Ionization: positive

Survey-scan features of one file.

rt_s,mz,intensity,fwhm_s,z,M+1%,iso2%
143,130.968,6.7e1,19,-,-,-
144,147.941,6.8e1,4,-,-,-
144,291.084,5.8e1,5,-,-,-
144,306.041,4.7e1,5,-,-,-
144,355.055,1.1e2,4,-,-,-
144,149.933,5.5e1,8,-,-,-
145,275.112,5.9e1,4,-,-,-
145,125.965,5.3e1,15,-,-,-
145,357.051,3.8e1,5,-,-,-
145,100.962,3.7e1,11,-,-,-
145,177.055,3.5e1,3,-,-,-
147,524.222,3.5e1,2,-,-,-
148,178.991,4.3e1,11,-,-,-
148,382.838,4.1e1,5,-,-,-
149,384.838,4.0e1,14,-,-,-
150,196.062,9.1e1,4,-,-,-
150,128.953,7.1e1,100,-,-,-
151,178.049,3.9e1,3,-,-,-
151,206.002,3.7e1,4,-,-,-
151,386.840,3.5e1,13,-,-,-
152,142.992,1.4e2,5,-,-,-
152,139.990,8.4e1,14,-,-,-
153,125.967,6.4e1,27,-,-,-
153,384.843,4.1e1,17,-,-,-
153,380.844,3.6e1,12,-,-,-
155,117.103,4.3e1,3,-,-,-
155,383.840,5.0e1,9,-,-,-
155,256.045,4.4e1,3,-,-,-
156,373.011,4.0e1,2,-,-,-
156,429.133,4.8e1,4,-,-,-
157,297.085,5.4e1,6,-,-,-
158,142.988,6.1e1,5,-,-,-
158,178.992,4.6e1,11,-,-,-
159,141.963,1.3e2,4,-,-,-
159,177.051,3.5e1,6,-,-,-
160,147.937,6.5e1,22,-,-,-
160,382.839,4.2e1,14,-,-,-
161,385.840,3.5e1,7,-,-,-
162,206.045,1.5e2,3,-,-,-
162,380.846,4.4e1,5,-,-,-
